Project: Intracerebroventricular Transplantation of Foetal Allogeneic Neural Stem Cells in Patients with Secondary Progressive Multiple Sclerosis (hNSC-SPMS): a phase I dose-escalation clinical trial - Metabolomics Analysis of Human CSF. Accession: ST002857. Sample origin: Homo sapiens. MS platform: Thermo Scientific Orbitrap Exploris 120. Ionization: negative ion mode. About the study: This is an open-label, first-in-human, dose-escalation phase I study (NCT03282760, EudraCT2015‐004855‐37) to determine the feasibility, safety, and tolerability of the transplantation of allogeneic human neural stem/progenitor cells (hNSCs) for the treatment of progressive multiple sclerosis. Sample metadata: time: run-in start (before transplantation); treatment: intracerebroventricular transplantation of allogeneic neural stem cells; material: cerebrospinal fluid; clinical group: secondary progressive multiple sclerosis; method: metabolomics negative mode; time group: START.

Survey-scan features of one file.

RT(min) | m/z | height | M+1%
2.21 | 441.0481 | 2.5e5 | -
2.21 | 311.1172 | 1.2e5 | -
2.21 | 507.1218 | 8.4e4 | -
2.21 | 327.2178 | 1.0e6 | 25
2.21 | 313.2384 | 9.2e5 | -
2.21 | 519.3906 | 8.6e5 | 35
2.21 | 375.0786 | 7.9e5 | -
2.21 | 669.1748 | 5.1e5 | 47
2.21 | 421.3090 | 3.5e5 | -
2.21 | 253.2172 | 3.0e5 | -
2.21 | 391.0912 | 2.7e5 | -
2.21 | 403.3247 | 2.4e5 | -
2.21 | 408.2686 | 2.3e5 | -
2.21 | 655.1591 | 2.2e5 | -
2.21 | 822.1168 | 2.2e5 | -
2.21 | 418.3254 | 2.0e5 | -
2.21 | 171.8318 | 1.9e5 | -
2.21 | 503.1626 | 1.9e5 | -
2.21 | 593.1225 | 1.5e5 | -
2.21 | 275.0543 | 1.5e5 | -
2.21 | 201.9061 | 1.3e5 | -
2.21 | 685.1144 | 1.3e5 | -
2.21 | 359.2623 | 1.3e5 | -
2.21 | 269.2487 | 1.1e5 | -
2.21 | 155.8656 | 1.1e5 | -
2.21 | 818.5915 | 9.5e4 | -
2.21 | 455.2675 | 9.3e4 | -
2.21 | 222.1248 | 8.0e4 | -
2.21 | 136.8932 | 7.7e4 | -
2.22 | 255.2330 | 1.3e6 | 27
2.22 | 417.3406 | 1.2e6 | 22
2.22 | 283.2643 | 9.0e5 | 19
2.22 | 403.2886 | 8.2e5 | -
2.22 | 306.1968 | 7.4e5 | 28
2.22 | 311.0628 | 6.9e5 | -
2.22 | 449.2944 | 5.3e5 | -
2.22 | 473.3849 | 3.9e5 | -
2.22 | 282.9946 | 3.7e5 | -
2.22 | 896.1546 | 3.4e5 | 45
2.22 | 582.3778 | 3.2e5 | -
2.22 | 269.2122 | 2.9e5 | -
2.22 | 405.3042 | 2.7e5 | -
2.22 | 329.2883 | 2.7e5 | -
2.22 | 241.2173 | 2.6e5 | -
2.22 | 743.1392 | 2.5e5 | -
2.22 | 352.2016 | 2.3e5 | -
2.22 | 225.0322 | 2.2e5 | -
2.22 | 507.0309 | 2.1e5 | -
2.22 | 585.5283 | 2.0e5 | -
2.22 | 451.2913 | 1.9e5 | -
2.22 | 435.2781 | 1.4e5 | -
2.22 | 94.9251 | 1.4e5 | -
2.22 | 806.1042 | 1.4e5 | -
2.22 | 501.4161 | 1.4e5 | -
2.22 | 409.2620 | 1.3e5 | -
2.22 | 522.1375 | 1.1e5 | -
2.22 | 731.0662 | 1.1e5 | -
2.22 | 497.1675 | 9.6e4 | -
2.22 | 118.0159 | 9.0e4 | -
2.22 | 469.1029 | 8.8e4 | -
2.22 | 547.4222 | 8.7e4 | -
2.22 | 481.3024 | 8.3e4 | -
2.22 | 411.2340 | 7.4e4 | -
2.22 | 241.1809 | 5.2e5 | -
2.22 | 281.2486 | 2.1e5 | -
2.22 | 149.0608 | 1.9e5 | -
2.22 | 470.2863 | 1.4e5 | -
2.22 | 153.8686 | 1.3e5 | -
2.22 | 534.3543 | 1.3e5 | -
2.22 | 121.0295 | 1.1e5 | -
2.22 | 112.9225 | 7.9e4 | -
2.23 | 391.0194 | 1.0e6 | 17
2.23 | 517.0461 | 8.3e5 | 32
2.23 | 463.0588 | 4.8e5 | -
2.23 | 432.0319 | 3.4e5 | -
2.23 | 544.0654 | 2.6e5 | -
2.23 | 318.9798 | 2.1e5 | -
2.23 | 377.0038 | 2.0e5 | -
2.23 | 381.0295 | 1.5e5 | -
2.23 | 80.0016 | 7.2e4 | -
2.23 | 225.0076 | 1.0e6 | -
2.23 | 311.2229 | 9.4e5 | 21
2.23 | 804.1064 | 3.3e5 | 69
2.23 | 161.9136 | 2.7e5 | -
2.23 | 65.0145 | 2.7e5 | -
2.23 | 392.3175 | 2.6e5 | -
2.23 | 417.2679 | 2.5e5 | -
2.23 | 284.9744 | 2.5e5 | -
2.23 | 385.2598 | 2.0e5 | -
2.23 | 335.1174 | 1.6e5 | -
2.23 | 303.0203 | 1.5e5 | -
2.23 | 422.1507 | 1.5e5 | -
2.23 | 226.0072 | 1.4e5 | -
2.23 | 474.3880 | 1.4e5 | -
2.23 | 857.0926 | 1.3e5 | 70
2.23 | 348.2031 | 1.3e5 | -
2.23 | 824.1149 | 1.1e5 | -
2.23 | 115.0401 | 1.1e5 | -
2.23 | 656.1597 | 1.0e5 | -
2.23 | 501.1101 | 9.1e4 | -
2.23 | 588.3414 | 9.0e4 | -
2.23 | 240.0229 | 7.0e5 | -
2.23 | 405.2857 | 6.6e5 | -
2.23 | 241.0201 | 4.2e5 | -
2.23 | 225.1496 | 3.7e5 | -
2.23 | 331.0505 | 1.8e5 | -
2.23 | 391.2703 | 1.6e5 | -
2.23 | 817.1575 | 1.3e5 | -
2.23 | 594.3758 | 1.3e5 | -
2.23 | 611.4017 | 1.3e5 | -
2.23 | 137.8919 | 1.1e5 | -
2.23 | 66.0098 | 9.8e4 | -
2.23 | 561.4380 | 9.0e4 | -
2.23 | 466.3102 | 8.8e4 | -
2.24 | 259.1191 | 9.0e5 | -
2.24 | 893.1560 | 7.8e5 | -
2.24 | 339.1789 | 7.6e5 | -
2.24 | 319.1403 | 7.1e5 | -
2.24 | 83.0502 | 6.4e5 | -
2.24 | 435.0820 | 5.3e5 | -
2.24 | 430.8706 | 3.4e5 | -
2.24 | 449.0977 | 2.9e5 | -
2.24 | 224.8035 | 2.2e5 | -
2.24 | 381.2412 | 2.1e5 | -
2.24 | 155.8741 | 1.8e5 | -
2.24 | 397.2543 | 1.4e5 | -
2.24 | 645.1302 | 1.3e5 | -
2.24 | 157.0870 | 1.3e5 | -
2.24 | 160.9355 | 1.2e5 | -
2.24 | 227.7936 | 9.2e4 | -
2.24 | 389.0767 | 9.9e5 | -
2.24 | 136.8917 | 7.2e5 | -
2.24 | 183.1390 | 6.6e5 | -
2.24 | 665.4487 | 4.0e5 | -
2.24 | 821.1164 | 2.6e5 | -
2.24 | 929.1328 | 1.9e5 | -
2.24 | 101.0244 | 1.8e5 | -
2.24 | 535.4027 | 1.7e5 | -
2.24 | 132.9002 | 1.4e5 | -
2.25 | 243.1966 | 6.6e5 | -
2.25 | 409.1359 | 3.3e5 | -
2.25 | 577.0494 | 2.1e5 | -
2.25 | 452.0222 | 1.4e5 | -
2.25 | 702.5970 | 1.3e5 | -
2.25 | 599.0602 | 1.1e6 | -
2.25 | 379.2159 | 1.0e6 | -
2.25 | 377.0213 | 8.1e5 | -
2.25 | 391.2888 | 2.4e5 | -
2.26 | 301.0410 | 1.1e6 | -
2.26 | 317.0552 | 1.1e6 | -
2.26 | 360.0829 | 5.8e5 | -
2.26 | 225.0620 | 5.5e5 | -
2.26 | 410.9771 | 5.1e5 | -
2.26 | 575.0702 | 5.0e5 | -
2.26 | 536.3808 | 3.5e5 | -
2.26 | 619.2828 | 3.2e5 | -
2.26 | 931.1310 | 4.9e5 | 70
2.26 | 510.3645 | 3.4e5 | -
2.26 | 127.8973 | 3.1e5 | -
2.26 | 511.0799 | 3.0e5 | -
2.26 | 216.8538 | 2.7e5 | -
2.26 | 589.3376 | 2.4e5 | -
2.27 | 528.0704 | 1.4e6 | 41
2.27 | 485.0201 | 1.0e6 | -
2.27 | 114.9341 | 9.1e5 | -
2.27 | 895.1548 | 7.9e5 | -
2.27 | 302.9850 | 7.3e5 | -
2.27 | 136.8632 | 7.0e5 | -
2.27 | 587.3392 | 5.9e5 | -
2.27 | 525.2015 | 4.8e5 | -
2.27 | 803.1060 | 4.3e5 | -
2.27 | 366.1672 | 4.2e5 | -
2.27 | 512.0389 | 3.7e5 | -
2.27 | 525.0413 | 3.2e5 | -
2.27 | 441.2629 | 3.0e5 | -
2.27 | 403.2702 | 3.0e5 | -
2.27 | 930.1332 | 2.6e5 | -
2.27 | 230.9455 | 2.5e5 | -
2.27 | 577.0678 | 2.4e5 | -
2.27 | 325.1844 | 1.1e6 | -
2.27 | 123.9021 | 9.5e5 | -
2.27 | 894.1563 | 6.8e5 | -
2.27 | 339.1998 | 6.4e5 | -
2.27 | 89.0244 | 5.6e5 | -
2.28 | 226.9869 | 7.6e5 | -
2.28 | 493.1239 | 3.6e5 | -
2.28 | 443.1414 | 2.1e5 | -
2.28 | 453.0916 | 1.4e6 | -
2.28 | 471.0795 | 1.2e6 | -
2.28 | 507.0122 | 1.1e6 | 47
2.28 | 743.1393 | 8.6e5 | -
2.28 | 744.1393 | 7.7e5 | -
2.28 | 437.0249 | 7.5e5 | -
2.28 | 503.0685 | 6.7e5 | -
2.28 | 432.0823 | 6.5e5 | -
2.28 | 318.0363 | 4.4e5 | -
2.28 | 527.0206 | 3.8e5 | -
2.28 | 515.1810 | 3.1e5 | -
2.28 | 540.0930 | 2.9e5 | -
2.28 | 377.2991 | 1.9e5 | -
